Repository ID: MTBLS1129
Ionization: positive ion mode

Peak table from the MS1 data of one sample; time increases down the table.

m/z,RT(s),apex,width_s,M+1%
412.987,63,6.2e3,4,31
307.401,63,5.4e3,3,-
339.078,63,9.3e3,4,15
334.046,63,7.6e3,2,-
319.069,63,7.1e3,3,26
338.042,63,5.9e3,6,29
255.945,64,7.0e3,2,-
168.058,65,5.3e3,5,-
189.007,66,1.1e4,3,-
257.975,66,5.8e3,4,-
158.961,66,8.4e3,28,-
165.048,67,8.6e3,52,-
255.942,67,7.2e3,3,-
141.958,69,3.2e4,77,-
185.023,69,6.2e3,9,-
130.967,70,1.6e4,81,-
276.143,70,2.1e4,4,14
294.155,70,6.4e3,4,-
195.963,72,6.1e3,24,-
272.936,72,5.3e3,2,-
139.987,72,5.9e3,68,-
290.086,75,2.6e4,5,12
269.106,75,1.3e4,5,12
257.975,76,7.1e3,13,-
348.069,77,1.1e4,6,-
185.115,77,5.9e3,3,-
112.006,77,5.3e3,66,-
111.010,78,5.2e3,77,-
218.142,78,3.1e4,3,12
255.942,79,8.8e3,6,-
159.969,80,1.2e4,49,-
154.990,80,7.0e3,159,-
185.023,80,6.1e3,3,-
110.008,81,3.3e4,76,-
236.073,81,3.1e4,23,-
255.945,81,9.0e3,7,-
220.023,81,6.5e3,25,-
218.151,81,1.4e4,5,-
185.116,82,5.7e3,2,-
185.023,83,6.6e3,10,-
257.979,83,7.8e3,5,-
322.053,85,1.1e4,9,-
309.044,86,7.8e3,10,-
255.942,86,6.1e3,3,-
229.152,87,7.2e3,7,-
284.099,87,3.6e4,6,12
368.051,87,7.8e3,6,-
306.081,88,4.0e4,7,-
135.030,88,1.4e4,6,-
153.059,88,1.3e4,6,-
574.161,88,4.0e4,5,20
193.003,88,1.2e4,6,-
370.029,88,9.0e3,7,-
429.067,88,9.0e3,7,-
559.392,88,2.9e4,4,-
159.027,88,2.4e4,9,-
119.035,88,2.0e4,6,-
371.050,88,1.9e4,7,20
638.109,88,9.9e3,4,23
222.040,88,7.7e3,5,20
621.121,88,7.7e3,5,-
482.997,88,7.2e3,6,28
205.019,88,7.1e3,5,23
337.062,88,6.7e3,6,29
269.086,89,1.1e4,6,14
388.041,89,7.4e3,7,21
422.104,89,6.2e3,4,41
412.074,89,9.6e3,4,-
154.022,89,8.1e3,7,19
308.046,90,1.2e4,10,-
362.885,91,3.3e4,2,-
88.950,91,3.0e4,1,-
445.184,91,2.6e4,1,-
285.100,91,2.1e4,1,-
198.939,91,2.0e4,1,-
77.037,91,2.0e4,1,-
375.187,91,1.7e4,2,-
194.154,91,1.5e4,4,6
163.026,91,1.4e4,2,-
188.916,91,1.4e4,3,-
318.877,91,1.4e4,2,-
100.110,91,1.3e4,1,-
231.907,91,1.3e4,4,-
220.873,91,1.1e4,2,-
280.092,91,1.1e4,2,-
259.989,91,1.0e4,2,-
101.950,91,6.4e3,51,-
272.933,92,5.3e3,3,-
255.942,92,8.0e3,2,-
160.075,93,7.6e3,4,-
231.910,94,6.2e3,6,-
220.023,94,6.0e3,8,-
236.073,95,2.9e4,14,-
215.092,95,7.8e3,74,-
158.027,95,3.2e4,91,-
185.024,95,5.7e3,2,-
272.933,97,5.3e3,8,-
195.962,99,5.3e3,18,-
272.936,99,5.2e3,9,-
255.945,99,7.9e3,4,-
257.979,101,7.6e3,4,-
231.907,101,6.2e3,10,-
128.019,103,2.6e4,53,-
218.151,103,1.2e4,22,-
273.955,103,1.7e4,50,-
236.070,103,2.8e4,2,-
203.034,103,1.0e4,50,-
195.961,104,5.8e3,8,-
162.007,104,5.5e3,25,-
255.945,104,8.1e3,2,-
187.056,104,6.5e3,47,-
118.122,104,1.2e4,25,9
290.945,105,9.9e3,33,-
220.023,105,8.0e3,11,-
160.987,105,1.7e4,51,-
79.018,105,8.9e3,51,-
112.050,105,1.1e4,3,-
334.029,106,9.3e3,3,34
293.073,106,6.7e3,3,15
275.073,106,8.2e3,3,-
257.975,106,8.0e3,4,21
134.118,107,1.4e4,8,-
272.933,107,5.2e3,4,-
350.662,108,8.1e3,2,27
255.945,109,9.1e3,5,-
185.023,109,6.9e3,15,-
294.044,109,5.6e3,2,22
412.256,109,5.3e3,3,24
285.667,109,5.1e3,3,-
417.205,109,1.8e4,2,41
420.106,110,7.2e3,3,21
246.206,110,2.9e4,2,13
167.013,110,9.4e3,25,-
158.961,110,8.1e3,19,-
231.907,110,5.5e3,10,-
444.212,111,7.8e3,3,-
370.137,111,1.1e4,2,-
323.181,111,1.1e4,3,39
351.167,111,4.1e4,2,35
320.656,112,2.1e4,2,32
334.520,112,1.6e4,2,-
358.211,112,7.4e3,3,81
652.061,112,5.8e3,2,-
325.510,112,5.2e3,1,-
542.067,112,4.2e4,2,13
630.085,112,3.7e4,2,19
355.036,112,3.5e4,2,-
653.112,112,3.4e4,2,21
327.060,112,3.3e4,2,22
136.062,112,2.7e4,2,-
668.029,112,1.3e4,3,-
278.071,112,1.2e4,2,-
338.048,112,1.2e4,2,33
388.012,112,1.2e4,2,28
397.012,112,8.4e3,2,36
330.061,112,7.6e3,2,-
355.538,112,7.5e3,2,-
383.011,112,5.4e3,3,-
556.003,113,1.5e4,2,21
518.056,113,1.1e4,2,15
324.057,113,7.2e3,2,-
363.036,113,6.9e3,2,-
631.082,113,6.6e3,3,31
420.079,113,5.7e3,2,-
574.129,113,5.6e3,2,-
354.032,113,3.8e4,2,22
550.119,113,2.4e4,2,15
294.538,113,1.2e4,2,-
335.057,113,1.2e4,2,-
656.371,113,7.4e3,2,-
303.167,113,2.1e4,2,-
479.580,113,2.0e4,2,44
659.233,113,1.4e4,3,25
498.553,113,1.2e4,2,49
821.286,113,6.7e3,3,31
738.371,114,1.6e4,2,36
358.700,114,8.7e3,2,43
598.293,114,7.9e3,2,-
254.161,114,6.9e3,2,-
717.394,114,6.3e3,2,-
102.047,114,3.7e4,2,-
91.054,114,3.4e4,2,7
119.073,114,2.7e4,2,-
131.049,114,2.0e4,2,13
77.038,114,2.0e4,3,6
93.070,114,2.0e4,3,10
267.029,114,1.7e4,3,-
654.095,114,1.6e4,2,23
204.033,114,1.5e4,3,-
572.135,114,1.4e4,1,-
188.068,114,1.2e4,3,11
302.001,114,1.2e4,3,-
117.057,114,9.8e3,2,-
391.093,114,8.5e3,2,-
263.071,114,7.3e3,3,-
251.045,114,7.1e3,3,-
245.061,114,6.5e3,2,-
534.187,114,6.3e3,2,-
210.051,114,6.1e3,3,-
246.206,114,1.9e4,2,-
333.991,114,1.1e4,3,-
621.330,114,7.9e3,2,34
453.065,114,7.6e3,2,-
263.068,114,6.7e3,3,-
533.294,114,5.4e3,2,-
382.197,115,6.4e3,2,-
281.113,115,9.8e3,3,-
439.596,115,6.1e3,2,-
491.584,115,5.6e3,3,-
589.137,115,1.4e4,2,24
476.035,115,5.8e3,2,-
306.053,116,1.3e4,2,-
573.144,116,1.2e4,2,22
462.100,116,9.4e3,2,-
314.050,116,6.2e3,2,26
362.851,116,5.5e3,2,-
336.071,116,3.6e4,2,12
617.202,116,2.4e4,2,-
367.151,116,2.1e4,2,16
244.165,116,5.7e3,3,-
285.670,116,5.3e3,3,39
440.970,117,7.8e3,2,55
309.508,117,7.7e3,2,-
285.667,117,5.5e3,3,-
457.731,117,5.5e3,2,55
593.302,117,2.2e4,2,28
216.194,117,6.8e3,2,-
392.714,117,5.4e3,2,-
364.704,117,1.3e4,3,53
386.686,117,9.2e3,2,38
236.073,117,8.9e3,6,-
304.158,117,6.6e3,3,-
240.102,118,1.0e4,2,-
250.093,118,4.1e4,2,11
136.062,118,1.7e4,2,-
335.513,118,8.3e3,2,48
574.131,118,3.1e4,2,-
552.738,118,1.4e4,2,53
306.543,118,1.3e4,2,-
541.746,118,6.5e3,2,-
310.129,119,2.2e4,3,15
305.085,119,1.7e4,2,-
530.752,119,6.8e3,2,57
408.220,119,1.6e4,2,46
368.721,119,1.3e4,2,-
534.215,119,1.1e4,2,46
328.139,119,1.0e4,3,-
337.813,119,7.4e3,2,51
523.730,119,6.9e3,2,-
465.707,119,6.8e3,2,-
295.183,119,6.5e3,2,-
590.124,119,5.9e3,2,-
430.206,119,5.9e3,3,-
509.221,119,2.8e4,2,46
265.080,119,2.3e4,2,-
487.237,119,2.0e4,2,48
523.221,119,1.2e4,2,-
498.230,119,1.0e4,2,50
368.974,119,8.9e3,3,-
479.725,119,7.4e3,2,51
298.045,119,6.8e3,3,-
506.210,119,6.2e3,2,55
443.725,119,5.4e3,2,-
520.212,120,5.5e3,2,49
359.539,120,6.8e3,3,77
231.910,120,5.2e3,4,-
364.873,120,1.5e4,2,60
217.104,121,1.0e4,5,-
300.145,121,7.1e3,2,-
558.105,121,6.9e3,3,51
185.023,121,6.9e3,19,-
669.529,121,6.5e3,2,-
319.116,121,5.2e3,2,-
557.940,121,5.1e3,3,151
316.052,121,3.6e4,1,-
402.245,121,3.1e4,3,-
88.021,121,1.5e4,1,-
416.209,121,1.3e4,2,-
259.988,121,1.0e4,1,-
231.907,121,1.0e4,14,-
669.728,121,6.3e3,3,-
446.201,122,1.6e4,2,-
255.945,122,1.0e4,10,-
420.191,122,5.4e3,2,-
403.717,122,5.4e3,2,58
315.676,122,2.6e4,2,47
297.803,122,1.4e4,2,-
329.673,122,1.4e4,3,-
285.152,122,1.2e4,1,-
430.229,122,8.9e3,2,-
352.196,122,8.7e3,3,-
427.437,122,7.9e3,2,-
630.346,122,5.6e3,2,45
407.690,122,3.6e4,2,12
348.103,122,2.8e4,2,12
408.187,122,1.2e4,2,35
426.662,122,1.1e4,2,-
324.676,123,8.2e3,2,-
187.099,123,7.0e3,2,26
411.192,123,7.7e3,2,39
358.698,124,3.8e4,3,41
446.905,124,1.1e4,2,84
335.431,124,7.8e3,2,-
502.250,124,1.1e4,2,29
377.667,124,8.1e3,2,43
118.122,124,6.2e3,21,-
335.683,124,5.4e3,2,-
369.186,124,5.1e3,2,51
295.126,124,2.9e4,2,14
318.166,125,6.3e3,2,-
417.712,125,1.3e4,2,48
272.933,125,6.0e3,15,-
405.158,125,1.6e4,2,-
361.168,125,7.2e3,2,-
340.072,125,6.0e3,2,-
126.990,125,5.3e3,21,-
302.192,126,7.2e3,2,-
172.309,126,6.1e3,2,-
255.945,126,1.0e4,3,-
396.989,126,9.8e3,2,-
356.105,126,9.4e3,2,-
397.241,126,8.1e3,2,-
333.814,126,5.7e3,2,-
317.795,126,5.6e3,2,-
331.134,126,5.3e3,2,-
317.998,126,5.3e3,2,-
481.247,127,2.9e4,2,50
383.024,127,6.6e3,2,-
220.117,127,2.4e4,2,-
242.097,127,8.8e3,3,-
195.121,127,8.0e3,2,-
233.077,127,6.5e3,1,-
367.703,128,6.7e3,3,-
382.160,128,6.4e3,2,-
377.689,128,5.3e3,2,-
334.111,128,9.4e3,2,-
327.162,128,7.7e3,2,33
384.114,128,6.9e3,2,-
406.201,129,1.5e4,2,-
424.195,129,1.1e4,2,-
409.170,129,8.7e3,2,43
439.177,129,6.4e3,2,-
406.708,129,5.8e3,2,-
803.413,129,5.2e3,2,-
344.687,129,3.8e4,2,32
540.244,129,2.3e4,2,46
201.123,129,1.5e4,3,10
532.262,129,1.1e4,2,-
488.284,129,1.0e4,2,-
559.215,129,8.5e3,2,53
229.118,129,8.5e3,2,-
341.847,129,8.0e3,2,65
315.534,129,7.1e3,2,-
463.756,129,7.0e3,2,47
450.265,129,7.0e3,2,46
551.234,129,6.0e3,3,66
532.755,129,5.9e3,2,-
355.169,129,5.5e3,1,70
533.256,129,1.1e4,1,-
363.661,129,8.6e3,2,50
286.106,129,7.7e3,2,-
688.362,129,5.3e3,2,34
267.169,130,9.5e3,2,-
333.214,130,6.9e3,2,-
292.684,130,6.4e3,2,-
392.741,130,5.5e3,2,-
219.053,130,2.3e4,3,-
506.461,130,1.1e4,2,-
157.083,130,9.3e3,3,-
506.661,130,7.2e3,2,-
632.829,130,6.6e3,1,-
243.133,131,8.6e3,2,-
389.689,131,7.5e3,2,-
506.264,131,7.0e3,3,-
390.199,131,6.7e3,2,-
257.975,131,5.4e3,5,26
284.171,131,5.4e3,2,-
139.017,132,9.1e3,124,-
508.249,132,7.2e3,2,-
177.953,132,6.9e3,8,-
355.670,132,6.9e3,3,-
207.110,132,1.3e4,2,-
384.555,132,8.6e3,3,82
389.236,132,5.3e3,2,-
255.942,132,1.2e4,12,-
516.763,132,3.8e4,2,18
357.494,132,8.7e3,2,-
324.697,132,5.9e3,2,38
543.277,133,3.0e4,2,31
291.119,133,1.3e4,2,-
433.567,133,1.2e4,2,62
409.187,133,9.1e3,2,-
544.912,133,7.5e3,2,-
422.220,133,6.0e3,4,37
402.189,133,2.5e4,2,40
203.066,133,9.6e3,2,-
604.295,133,8.6e3,2,-
403.562,133,7.2e3,2,66
132.102,133,6.3e3,2,-
400.203,133,5.6e3,2,-
